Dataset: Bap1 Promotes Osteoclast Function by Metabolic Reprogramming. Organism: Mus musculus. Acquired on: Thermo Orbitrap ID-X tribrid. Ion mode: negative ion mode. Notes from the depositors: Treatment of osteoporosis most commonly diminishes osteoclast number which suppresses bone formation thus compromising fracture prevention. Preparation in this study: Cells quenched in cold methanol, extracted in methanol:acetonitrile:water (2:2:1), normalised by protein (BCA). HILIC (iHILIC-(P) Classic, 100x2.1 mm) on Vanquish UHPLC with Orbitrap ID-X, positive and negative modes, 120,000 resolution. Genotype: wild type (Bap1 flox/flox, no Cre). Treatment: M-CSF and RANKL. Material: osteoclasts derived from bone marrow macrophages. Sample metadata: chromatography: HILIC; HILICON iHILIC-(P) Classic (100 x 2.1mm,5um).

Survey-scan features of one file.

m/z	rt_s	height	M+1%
585.616	412	1.9e3	-
246.547	412	1.7e3	-
357.947	412	1.7e3	-
115.004	414	5.7e4	3
333.059	414	2.2e4	10
614.140	414	2.1e4	24
711.120	414	9.8e3	-
68.127	414	8.3e3	-
711.112	414	8.3e3	-
152.986	414	7.3e3	-
281.031	414	6.5e3	-
688.601	414	4.5e3	-
68.128	414	4.2e3	-
259.971	414	3.7e3	-
344.193	414	2.8e3	-
246.073	414	2.6e3	-
168.981	414	2.5e3	-
68.127	414	2.5e3	-
461.236	414	2.2e3	-
361.184	414	2.1e3	-
149.047	414	2.0e3	-
639.348	414	1.7e3	-
103.004	414	1.6e3	-
99.020	416	1.6e4	-
229.012	416	1.1e4	-
306.066	416	8.5e3	-
290.088	416	5.8e3	-
374.204	416	2.8e3	-
228.063	416	2.7e3	-
342.118	416	2.4e3	-
161.994	416	2.1e3	-
635.123	416	1.9e3	-
130.087	417	2.9e4	-
420.022	417	1.3e4	-
324.529	417	7.2e3	31
432.210	417	4.5e3	-
236.988	417	3.7e3	-
463.064	417	3.6e3	-
203.067	417	3.2e3	-
676.322	417	2.3e3	-
460.215	417	2.0e3	-
98.025	419	1.8e4	-
154.062	419	2.3e3	-
344.026	419	2.0e3	-
266.034	421	1.3e4	13
147.030	421	7.8e3	-
314.112	421	4.0e3	-
330.178	421	3.4e3	-
326.066	421	2.7e3	-
333.178	421	2.5e3	-
172.145	421	2.4e3	-
426.022	423	3.6e4	-
124.007	423	2.4e4	-
174.957	423	1.1e4	-
331.174	423	4.6e3	-
431.226	423	4.3e3	-
308.045	423	2.3e3	-
362.050	423	1.7e3	-
360.141	423	1.7e3	-
282.158	423	1.7e3	-
238.117	423	1.6e3	-
133.052	423	1.6e3	-
95.980	425	1.2e4	-
251.041	425	7.1e3	-
480.566	425	4.9e3	44
624.277	425	2.2e3	-
122.036	425	1.6e3	-
134.047	427	1.7e4	-
495.102	427	9.7e3	42
241.012	427	5.4e3	-
390.200	427	5.2e3	-
301.163	427	3.0e3	-
475.228	427	2.9e3	-
174.041	427	2.8e3	-
242.151	427	2.6e3	-
110.036	427	2.3e3	-
214.599	427	1.9e3	-
158.046	427	1.6e3	-
112.052	428	3.0e4	-
259.023	428	2.6e4	7
189.052	428	1.8e4	-
430.206	428	1.5e4	15
273.157	428	1.2e4	-
147.030	428	6.3e3	-
236.024	428	6.2e3	-
303.167	428	6.1e3	-
287.147	428	4.6e3	-
327.178	428	2.6e3	-
358.113	428	1.8e3	-
93.001	430	1.4e4	-
299.172	430	1.3e4	11
110.985	430	8.6e3	-
469.544	430	8.6e3	36
96.977	430	7.7e3	-
259.141	430	7.1e3	-
261.038	430	3.4e3	-
202.120	430	3.0e3	-
302.147	430	2.9e3	-
260.125	430	2.6e3	-
87.009	432	1.4e4	-
160.025	432	4.1e3	-
426.012	432	3.9e3	-
503.162	432	3.9e3	31
388.195	432	3.6e3	-
346.125	432	3.0e3	-
221.155	432	2.9e3	-
132.868	432	2.7e3	-
418.205	432	2.4e3	-
358.184	432	1.8e3	-
116.035	434	2.1e4	7
147.030	434	8.3e3	-
432.210	434	5.5e3	-
266.088	434	3.4e3	-
467.034	434	2.8e3	-
214.833	434	2.7e3	-
373.184	434	2.1e3	-
115.076	434	2.1e3	-
140.917	434	1.9e3	-
215.056	434	1.6e3	-
123.902	436	3.3e4	-
76.970	436	1.0e4	-
212.835	436	2.3e3	-
134.865	436	2.2e3	-
134.895	436	1.9e3	-
347.168	438	2.1e4	12
99.020	438	2.0e4	-
82.041	438	7.1e3	-
168.981	438	2.4e3	-
93.001	440	1.5e4	-
174.957	440	1.3e4	-
126.905	440	1.2e4	-
535.037	440	4.5e3	-
116.934	440	4.1e3	-
530.174	440	3.5e3	-
626.364	440	3.4e3	-
205.160	440	3.2e3	-
235.954	440	3.1e3	-
155.046	440	3.0e3	-
289.033	440	3.0e3	-
360.189	440	2.8e3	-
319.044	440	2.5e3	-
294.083	440	2.3e3	-
221.060	440	2.3e3	-
248.973	440	2.0e3	-
133.052	440	1.9e3	-
172.063	440	1.8e3	-
417.140	440	1.6e3	-
319.162	441	5.9e4	10
134.047	441	5.6e4	5
130.087	441	3.0e4	-
293.176	441	2.0e4	-
281.249	441	1.2e4	20
101.024	441	1.1e4	-
156.946	441	9.7e3	-
329.123	441	7.1e3	36
336.051	441	5.0e3	-
659.249	441	4.6e3	-
659.255	441	4.4e3	-
433.158	441	3.8e3	-
374.179	441	3.4e3	-
239.140	441	2.6e3	-
610.125	441	2.0e3	59
151.040	441	1.7e3	-
116.072	443	1.3e4	-
118.998	443	1.0e4	-
282.522	443	3.7e3	32
175.036	443	3.7e3	-
324.037	443	2.4e3	-
134.036	443	2.1e3	-
149.009	443	1.8e3	-
228.205	443	1.7e3	-
282.020	445	2.3e4	5
587.030	445	8.0e3	-
237.125	445	5.0e3	-
317.158	445	2.7e3	-
685.002	445	2.6e3	-
130.062	445	2.5e3	-
522.042	445	2.4e3	-
209.030	445	2.2e3	-
153.030	445	2.0e3	-
283.099	445	1.9e3	-
138.056	445	1.6e3	-
202.120	447	4.0e4	10
269.249	447	3.6e3	28
330.178	447	2.4e3	-
148.044	447	2.0e3	-
173.009	449	4.3e4	-
166.054	449	2.6e4	-
384.032	449	1.2e4	-
180.522	449	7.9e3	-
173.496	449	4.3e3	-
289.115	449	4.3e3	-
460.028	449	4.0e3	-
296.123	449	3.1e3	-
285.132	449	2.6e3	-
289.152	449	2.3e3	-
282.084	449	2.0e3	-
482.010	449	2.0e3	-
245.093	449	1.9e3	-
91.030	451	2.0e4	-
